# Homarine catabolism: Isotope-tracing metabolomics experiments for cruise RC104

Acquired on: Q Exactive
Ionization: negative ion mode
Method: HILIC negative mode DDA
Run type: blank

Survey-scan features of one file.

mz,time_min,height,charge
178.0263,2.46,4.7e4,-
153.0312,2.46,4.0e4,-
147.0665,2.46,3.5e4,-
184.0066,2.46,1.7e4,-
120.0555,2.48,7.7e4,-
92.0241,2.48,7.1e4,-
105.0445,2.48,7.0e4,-
150.0662,2.48,4.7e4,-
157.0509,2.48,4.1e4,-
138.0662,2.48,3.9e4,-
108.0190,2.48,2.8e4,-
186.0777,2.48,2.8e4,-
90.9322,2.48,2.1e4,-
189.0773,2.48,2.1e4,-
93.0000,2.48,1.9e4,-
146.0713,2.48,1.8e4,-
156.9421,2.50,2.3e4,-
119.0602,2.50,2.1e4,-
162.8925,2.50,1.5e4,-
400.8671,2.50,1.5e4,-
100.9246,2.50,1.2e4,-
99.9245,2.52,1.0e5,-
143.9145,2.52,7.1e4,-
61.0361,2.52,4.4e4,-
195.9051,2.52,2.2e4,-
222.9142,2.52,2.2e4,-
74.9925,2.52,1.8e4,-
101.0343,2.52,1.7e4,-
170.0814,2.52,1.3e4,-
361.1502,2.54,2.8e4,-
178.9021,2.54,2.8e4,-
98.9544,2.56,5.6e4,-
188.0919,2.56,1.7e4,-
212.3615,2.56,1.2e4,-
123.0551,2.58,5.5e4,-
118.9315,2.58,1.5e4,-
74.0235,2.58,1.4e4,-
157.0105,2.58,1.3e4,-
212.1325,2.61,3.3e4,-
244.8743,2.61,1.7e4,-
118.9408,2.61,1.4e4,-
250.0363,2.61,1.3e4,-
140.9645,2.61,1.3e4,-
294.9032,2.63,3.0e4,-
180.0707,2.63,2.5e4,-
127.0501,2.63,1.9e4,-
156.9954,2.65,2.8e4,-
61.0163,2.65,1.8e4,-
61.0014,2.67,2.2e4,-
61.0069,2.69,1.3e4,-
212.1242,2.69,1.2e4,-
212.0170,2.71,3.9e4,-
109.0093,2.73,8.8e4,-
145.0508,2.73,4.5e4,-
154.9975,2.73,1.7e4,-
182.9304,2.73,1.3e4,-
310.8773,2.76,1.8e4,-
189.0172,2.76,1.6e4,-
88.0391,2.78,5.4e4,-
94.0285,2.78,2.8e4,-
103.9189,2.78,1.4e4,-
61.1150,2.80,9.4e4,-
136.0504,2.80,6.1e4,-
138.0661,2.80,4.1e4,-
76.9867,2.80,3.5e4,-
212.0253,2.80,2.1e4,-
161.0822,2.80,1.2e4,-
95.0237,2.82,6.1e4,-
131.0351,2.82,4.6e4,-
211.0617,2.82,1.5e4,-
68.0129,2.85,4.8e4,-
157.0509,2.85,4.1e4,-
186.0776,2.85,2.9e4,-
144.0556,2.85,2.1e4,-
116.0242,2.85,2.0e4,-
215.0820,2.85,1.9e4,-
162.9019,2.85,1.8e4,-
212.0266,2.85,1.6e4,-
142.9564,2.85,1.6e4,-
145.0508,2.87,9.1e4,-
92.0241,2.87,8.9e4,-
82.0285,2.87,8.2e4,-
65.0132,2.87,5.6e4,-
134.0348,2.87,4.7e4,-
121.0507,2.87,4.5e4,-
171.0666,2.87,3.1e4,-
125.0344,2.87,2.4e4,-
98.0347,2.87,1.2e4,-
144.9743,2.89,4.5e4,-
133.0858,2.89,3.2e4,-
152.0455,2.89,1.3e4,-
135.0664,2.89,1.2e4,-
188.9385,2.91,8.5e4,-
337.3303,2.91,1.5e4,-
107.0431,2.93,6.3e4,-
110.0347,2.93,5.4e4,-
61.0168,2.93,3.6e4,-
134.0712,2.93,3.1e4,-
173.0824,2.93,2.4e4,-
175.0616,2.93,2.3e4,-
334.8958,2.93,1.9e4,-
149.0458,2.93,1.6e4,-
113.0343,2.93,1.6e4,-
211.7867,2.93,1.5e4,-
189.0767,2.93,1.5e4,-
104.0241,2.93,1.4e4,-
138.0297,2.93,1.2e4,-
121.0282,2.98,1.0e5,1
131.0350,2.98,3.2e4,-
143.0703,2.98,1.6e4,-
141.0003,3.02,8.0e4,-
125.9935,3.02,1.4e4,-
147.0189,3.02,1.2e4,-
158.9553,3.02,1.2e4,-
244.9054,3.05,2.9e4,-
212.1228,3.05,2.0e4,-
236.1243,3.05,1.7e4,-
128.0341,3.05,1.2e4,-
121.0282,3.07,9.3e4,-
184.0066,3.07,1.8e4,-
209.9681,3.07,1.8e4,-
294.1790,3.07,1.3e4,-
61.0256,3.09,1.8e4,-
61.0039,3.09,1.2e4,-
152.9853,3.11,7.0e4,-
120.0555,3.11,6.8e4,-
131.0350,3.11,4.7e4,-
157.0508,3.11,3.8e4,-
171.0666,3.11,3.7e4,-
186.0776,3.11,3.4e4,-
119.0602,3.11,2.1e4,-
90.0084,3.11,1.3e4,-
61.1149,3.13,8.9e4,-
211.2791,3.13,4.9e4,-
147.0665,3.13,3.8e4,-
117.0545,3.13,1.7e4,-
135.0664,3.13,1.5e4,-
229.0380,3.13,1.4e4,-
245.0663,3.15,2.0e4,-
265.1572,3.15,1.4e4,-
159.0665,3.17,2.9e4,-
146.0713,3.17,2.7e4,-
272.0184,3.17,2.4e4,-
133.9435,3.17,1.6e4,-
281.2483,3.17,1.5e4,-
337.3301,3.17,1.2e4,-
118.0398,3.20,4.2e4,-
139.0501,3.20,1.4e4,-
235.9532,3.22,1.4e4,-
80.9155,3.24,3.2e4,-
211.0664,3.24,1.5e4,-
154.9463,3.27,2.0e4,-
160.0142,3.27,1.4e4,-
157.0509,3.29,2.5e4,-
126.9860,3.29,2.2e4,-
165.0771,3.29,1.2e4,-
212.8739,3.31,4.9e4,-
61.0258,3.31,1.4e4,-
265.1289,3.33,3.5e4,-
127.0024,3.33,3.3e4,-
157.0107,3.33,1.5e4,-
222.9142,3.35,1.6e4,-
110.0347,3.38,4.9e4,-
150.0662,3.38,4.6e4,-
114.0184,3.38,4.0e4,-
138.0661,3.38,3.7e4,-
163.0615,3.38,3.6e4,-
96.0554,3.38,3.3e4,-
157.0509,3.38,3.1e4,-
93.0081,3.38,2.8e4,-
159.0665,3.38,2.2e4,-
108.0554,3.38,2.0e4,-
121.0395,3.38,1.5e4,-
164.0343,3.40,1.7e4,-
61.0003,3.42,9.3e4,-
61.1150,3.42,8.8e4,-
123.9008,3.47,4.1e4,-
61.0166,3.48,3.5e4,-
108.0190,3.48,2.0e4,-
211.7862,3.48,1.3e4,-
297.1527,3.48,1.2e4,-
145.0509,3.50,3.7e4,-
178.9021,3.50,1.2e4,-
156.9954,3.53,1.6e4,-
128.0341,3.53,1.5e4,-
167.9516,3.53,1.4e4,-
98.9325,3.53,1.3e4,-
87.0074,3.53,1.2e4,-
114.9005,3.55,1.5e4,-
178.9331,3.55,1.4e4,-
250.0363,3.55,1.4e4,-
61.1149,3.57,8.1e4,-
134.8640,3.57,1.7e4,-
145.0508,3.59,4.8e4,-
235.9532,3.59,1.3e4,-
211.2790,3.62,4.6e4,-
212.0184,3.62,3.6e4,-
182.9304,3.62,1.7e4,-
152.0012,3.66,3.1e4,-
61.0140,3.66,1.6e4,-
147.0663,3.66,1.4e4,-
132.0192,3.68,1.7e4,-
109.0282,3.68,1.7e4,-
88.0027,3.68,1.7e4,-
63.9912,3.68,1.3e4,-
102.0184,3.70,3.4e4,-
65.9972,3.70,1.8e4,-
143.0339,3.70,1.6e4,-
124.0504,3.75,3.6e4,-
114.0184,3.75,3.1e4,-
147.0662,3.75,2.0e4,-
213.0112,3.75,1.7e4,-
103.9189,3.75,1.5e4,-
115.0054,3.75,1.3e4,-
152.0454,3.75,1.2e4,-
211.2796,3.77,4.9e4,-
153.0183,3.79,2.1e4,-
61.0168,3.79,1.7e4,-
157.0107,3.79,1.3e4,-
212.0329,3.79,1.2e4,-
96.9587,3.81,4.9e4,-
88.0472,3.81,1.3e4,-
61.0200,3.81,1.3e4,-
80.9155,3.83,3.7e4,-
212.0253,3.83,1.8e4,-
289.0927,3.83,1.3e4,-
61.0020,3.86,1.8e4,-
204.9124,3.87,4.7e4,-
188.0920,3.87,1.8e4,-
211.0620,3.87,1.4e4,-
117.0909,3.87,1.3e4,-
173.0446,3.90,3.6e4,-
136.9902,3.92,8.9e4,-
189.0761,3.92,2.1e4,-
355.1871,3.92,1.6e4,-
298.9132,3.92,1.5e4,-
145.0132,3.92,1.4e4,-
61.1149,3.94,7.7e4,-
233.0662,3.94,5.0e4,-
65.0132,3.96,4.6e4,-
68.0129,3.96,3.5e4,-
107.0368,3.96,1.6e4,-
61.0043,3.96,1.6e4,-
173.0823,3.96,1.4e4,-
61.0033,3.96,1.3e4,-
61.0169,3.98,2.6e4,-
186.1127,4.01,3.0e4,-
145.0509,4.03,1.0e5,-
105.0445,4.03,8.3e4,-
120.0555,4.03,7.7e4,-
130.0399,4.03,6.3e4,-
131.0351,4.03,5.7e4,-
159.0666,4.03,4.1e4,-
133.0508,4.03,3.9e4,-
147.0665,4.03,2.7e4,-
162.0663,4.03,2.1e4,-
227.1033,4.03,2.0e4,-
149.0459,4.03,1.7e4,-
121.0395,4.03,1.5e4,-
236.1244,4.05,1.7e4,-
191.0553,4.05,1.6e4,-
141.0003,4.07,9.0e4,-
61.1149,4.07,8.7e4,-
92.0241,4.07,7.3e4,-
61.0360,4.07,5.4e4,-
95.0238,4.07,3.6e4,-
111.0187,4.07,2.4e4,-
216.0758,4.07,1.5e4,-
127.0388,4.07,1.3e4,-
212.0169,4.09,4.2e4,-
148.0506,4.09,3.9e4,-
265.1572,4.09,1.4e4,-
211.2792,4.11,4.0e4,-
121.0282,4.11,2.5e4,-
212.8763,4.18,1.2e4,-
238.1274,4.21,2.0e4,-
250.0363,4.23,1.8e4,-
131.0702,4.23,1.2e4,-
160.9533,4.25,1.2e4,-
212.1324,4.27,3.4e4,-
98.9325,4.27,1.3e4,-
289.0927,4.27,1.3e4,-
95.9788,4.29,1.1e5,-
61.1150,4.29,8.1e4,-
211.2792,4.29,4.2e4,-
61.0163,4.29,2.4e4,-
177.0774,4.29,1.8e4,-
125.8990,4.29,1.6e4,-
212.1231,4.29,1.6e4,-
101.0229,4.29,1.4e4,-
143.0702,4.29,1.4e4,-
160.9715,4.31,1.9e4,-
156.9954,4.31,1.2e4,-
160.0142,4.36,1.5e4,-
139.9165,4.36,1.3e4,-
157.0860,4.36,1.2e4,-
61.1148,4.38,8.6e4,-
145.0508,4.38,5.7e4,-
121.0508,4.38,5.3e4,-
118.0398,4.38,4.6e4,-
131.0351,4.38,4.4e4,-
130.0399,4.38,4.0e4,-
171.0667,4.38,4.0e4,-
157.0511,4.38,3.9e4,-
159.0662,4.38,3.7e4,-
147.0665,4.38,3.2e4,-
175.0616,4.38,1.8e4,-
144.0556,4.38,1.6e4,-
167.9307,4.41,3.7e4,-
200.0017,4.41,2.0e4,-
215.0992,4.41,1.5e4,-
108.0190,4.43,1.3e4,-
145.0509,4.47,2.9e4,-
61.0025,4.49,1.9e4,-
198.9537,4.49,1.5e4,-
212.3614,4.51,1.2e4,-
310.8774,4.51,1.2e4,-
61.1150,4.54,9.3e4,-
61.9980,4.54,3.0e4,-
115.0056,4.54,1.5e4,-
212.8740,4.56,5.2e4,-
211.2793,4.56,5.0e4,-
178.0262,4.56,2.1e4,-
194.9390,4.56,1.8e4,-
167.9517,4.56,1.3e4,-
154.9463,4.58,1.5e4,-
61.0256,4.58,1.5e4,-
212.0171,4.60,3.9e4,-
155.0009,4.63,6.0e4,-
61.0086,4.63,1.5e4,-
160.9533,4.63,1.2e4,-
297.1527,4.63,1.2e4,-
124.0004,4.63,1.2e4,-
61.0030,4.65,1.9e4,-
125.8991,4.65,1.7e4,-
185.0117,4.65,1.7e4,-
294.1790,4.65,1.5e4,-
334.8959,4.65,1.4e4,-
61.0166,4.67,1.9e4,-
61.0023,4.67,1.2e4,-
212.1306,4.69,4.0e4,-
103.0388,4.69,3.7e4,-
207.0882,4.71,3.0e4,-
145.0508,4.73,6.3e4,-
104.9267,4.73,1.9e4,-
61.1149,4.75,9.1e4,-
133.0507,4.75,8.3e4,-
121.0507,4.75,6.9e4,-
131.0350,4.75,6.7e4,-
134.0348,4.75,5.6e4,-
163.0615,4.75,5.6e4,-
171.0667,4.75,5.1e4,-
212.8741,4.75,5.0e4,-
122.0347,4.75,4.6e4,-
136.0504,4.75,4.4e4,-
147.0663,4.75,3.7e4,-
177.0773,4.75,3.0e4,-
175.0617,4.75,3.0e4,-
162.0663,4.75,2.7e4,-
133.0398,4.75,1.9e4,-
119.0238,4.75,1.9e4,-
93.0081,4.75,1.8e4,-
146.0349,4.75,1.6e4,-
161.0455,4.75,1.5e4,-
87.0074,4.78,1.0e5,-
130.0398,4.78,5.1e4,-
96.0554,4.78,2.7e4,-
357.0613,4.78,1.9e4,-
212.0257,4.78,1.7e4,-
182.9305,4.78,1.6e4,-
250.0364,4.78,1.3e4,-
61.0008,4.80,9.3e4,-
139.0058,4.80,4.7e4,-
134.0712,4.80,2.3e4,-
198.0780,4.80,1.3e4,-
213.0112,4.82,5.0e4,-
143.0703,4.82,1.5e4,-
120.0554,4.85,9.3e4,-
115.0388,4.85,8.9e4,-
105.0445,4.85,7.8e4,-
148.0506,4.85,5.8e4,-
118.0398,4.85,5.8e4,-
157.0509,4.85,5.4e4,-
150.0662,4.85,5.4e4,-
159.0666,4.85,4.4e4,-
110.0347,4.85,4.4e4,-
124.0504,4.85,4.4e4,-
147.0666,4.85,3.7e4,-
107.0238,4.85,3.7e4,-
186.0776,4.85,3.5e4,-
108.0554,4.85,2.6e4,-
119.0602,4.85,2.2e4,-
146.0712,4.85,2.1e4,-
173.0824,4.85,2.0e4,-
132.0191,4.85,1.6e4,-
101.0343,4.85,1.6e4,-
212.1238,4.85,1.6e4,-
107.0367,4.85,1.4e4,-
127.0501,4.85,1.3e4,-
198.9537,4.89,1.5e4,-
